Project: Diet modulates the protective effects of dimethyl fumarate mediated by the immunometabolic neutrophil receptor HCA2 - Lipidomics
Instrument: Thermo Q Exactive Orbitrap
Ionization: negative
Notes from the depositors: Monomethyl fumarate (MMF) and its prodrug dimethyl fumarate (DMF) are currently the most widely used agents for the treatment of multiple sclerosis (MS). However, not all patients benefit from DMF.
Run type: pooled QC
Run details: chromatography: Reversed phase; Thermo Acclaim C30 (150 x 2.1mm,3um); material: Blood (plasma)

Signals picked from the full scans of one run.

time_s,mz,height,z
615,1000.522,1.2e5,-
615,1911.122,1.0e5,-
615,1884.105,9.7e4,1
615,854.507,9.5e4,-
615,1068.510,8.1e4,-
619,1800.146,3.1e5,1
619,895.580,2.8e5,-
619,1650.177,2.8e5,1
619,1826.164,1.8e5,-
619,1718.163,1.7e5,-
619,1868.130,1.6e5,-
619,1697.149,1.3e5,-
619,1784.175,1.1e5,1
619,1674.185,9.9e4,-
619,972.596,9.9e4,-
622,1024.521,4.7e5,1
622,955.554,4.6e5,-
622,1721.158,4.4e5,-
622,868.564,4.4e5,1
622,1748.130,4.1e5,1
622,773.535,4.1e5,-
622,877.647,2.6e5,-
622,1716.192,2.3e5,-
622,960.594,2.2e5,-
622,1789.140,2.0e5,-
622,2515.722,1.8e5,1
622,1859.119,1.7e5,1
622,1814.147,1.4e5,1
622,1857.127,1.2e5,-
625,800.546,6.2e5,-
625,728.560,4.7e5,-
625,864.612,4.1e5,1
625,802.616,2.5e5,-
625,1656.141,2.4e5,-
625,1562.134,2.1e5,-
625,2448.735,1.4e5,-
625,543.442,1.3e5,-
625,2609.716,1.0e5,-
629,892.535,6.1e5,-
629,815.600,5.9e5,-
629,1588.149,5.3e5,1
629,836.583,4.3e5,-
629,1774.143,4.2e5,1
629,1535.175,3.7e5,-
629,792.578,2.7e5,-
629,1009.546,2.6e5,-
629,1603.165,1.9e5,-
629,1076.531,1.6e5,-
629,1672.159,1.5e5,-
629,2371.724,1.4e5,-
629,2464.711,9.6e4,1
629,2474.729,8.4e4,-
632,2397.731,5.1e5,-
632,1622.113,2.2e5,1
632,907.626,1.5e5,-
632,1103.573,1.5e5,-
636,886.580,4.9e5,-
636,964.524,4.6e5,-
636,1578.165,4.5e5,1
636,796.546,4.3e5,1
636,1554.121,3.5e5,1
636,766.542,3.2e5,-
636,1778.067,2.9e5,1
636,1646.151,2.6e5,1
636,281.248,1.7e5,-
636,812.542,1.4e5,-
636,1605.170,1.1e5,-
640,821.565,5.1e5,1
640,2485.704,3.2e5,-
640,740.525,3.1e5,-
640,1649.132,2.1e5,-
640,2527.681,2.0e5,1
640,1770.122,2.0e5,-
640,1019.498,1.5e5,-
640,820.560,1.5e5,-
643,1726.142,5.7e5,1
643,966.568,4.7e5,-
643,1008.540,4.3e5,-
643,2445.738,3.0e5,-
643,1560.123,2.2e5,-
646,844.607,5.8e5,-
646,1750.143,5.5e5,1
646,2442.725,5.2e5,1
646,487.379,4.7e5,1
646,808.550,4.5e5,1
646,2467.733,3.7e5,1
646,2510.708,2.6e5,-
646,874.616,1.7e5,-
650,801.610,6.0e5,1
650,871.577,5.2e5,-
650,1610.137,5.0e5,-
650,1678.204,4.4e5,1
650,1689.188,1.8e5,-
650,1153.586,1.5e5,-
653,2609.734,6.1e5,1
653,795.516,4.7e5,-
653,936.597,3.9e5,1
653,2520.760,3.1e5,1
653,1655.159,2.6e5,1
653,984.552,2.1e5,-
653,1681.175,2.0e5,-
653,1758.186,1.8e5,1
653,1795.138,1.8e5,-
657,1000.522,6.2e5,1
657,864.612,5.7e5,1
657,912.551,2.7e5,-
657,2677.721,2.5e5,-
657,1810.115,2.3e5,1
657,2585.735,2.0e5,-
657,2587.743,1.9e5,-
657,1725.157,1.5e5,-
657,2568.764,1.3e5,-
660,1845.151,2.0e5,-
663,1777.159,4.9e5,1
663,1742.147,4.5e5,-
663,2483.742,2.9e5,1
663,2562.739,2.8e5,1
663,840.608,2.7e5,-
663,2551.723,1.7e5,-
666,859.616,4.5e5,-
666,2376.748,4.5e5,-
666,774.545,2.9e5,-
666,832.231,2.6e5,-
666,279.232,2.5e5,-
666,848.586,2.3e5,-
666,1633.178,2.3e5,1
666,944.571,1.8e5,-
666,2443.746,1.2e5,-
669,266.980,5.9e5,-
669,267.092,4.5e5,-
669,266.869,3.9e5,3
669,872.604,2.1e5,-
669,404.298,2.1e5,-
669,2418.765,2.1e5,-
669,404.047,2.0e5,-
669,1129.593,1.7e5,1
669,266.972,1.7e5,-
669,2532.728,1.6e5,-
669,1017.522,1.6e5,-
669,267.084,1.6e5,-
669,699.496,1.5e5,-
669,274.534,1.3e5,-
673,1762.114,5.7e5,1
673,912.593,5.2e5,1
673,1698.186,3.4e5,-
673,829.946,3.1e5,2
673,990.539,2.9e5,-
673,2547.693,2.8e5,1
673,1661.217,2.1e5,-
673,2616.684,2.0e5,-
673,2486.745,1.6e5,1
673,1746.146,1.2e5,-
673,274.645,1.1e5,-
676,862.597,6.1e5,-
676,847.583,5.6e5,-
676,2337.709,5.4e5,1
676,850.562,5.2e5,1
676,1606.154,5.0e5,1
676,581.526,4.9e5,-
676,758.536,4.0e5,-
676,838.557,2.4e5,1
676,792.557,2.4e5,-
676,1701.164,2.0e5,1
676,1677.145,1.5e5,-
676,2391.755,1.4e5,1
679,2605.724,3.1e5,1
679,827.564,2.8e5,-
679,1830.102,2.2e5,1
679,1776.158,1.7e5,-
682,1620.111,5.8e5,1
682,842.593,5.3e5,1
682,1044.513,4.8e5,1
682,1649.160,4.1e5,1
682,902.516,3.8e5,1
682,1689.108,3.6e5,-
682,980.585,2.3e5,1
682,1717.147,1.8e5,-
682,2673.708,1.7e5,1
682,1898.087,1.6e5,-
682,1786.135,1.4e5,-
682,1028.540,1.3e5,1
682,1744.137,1.1e5,-
682,1726.141,1.1e5,1
682,1966.077,1.0e5,1
685,931.553,4.7e5,1
685,1888.134,4.5e5,1
685,854.647,3.3e5,1
685,888.550,2.6e5,-
685,956.539,2.2e5,1
685,1048.570,2.1e5,1
685,1594.144,2.0e5,1
685,970.505,2.0e5,1
685,915.571,1.8e5,-
685,890.552,1.3e5,-
685,793.622,1.1e5,-
685,1769.148,1.1e5,1
685,902.554,1.0e5,-
685,1844.139,9.6e4,1
685,1810.120,8.7e4,1
685,1758.105,8.3e4,-
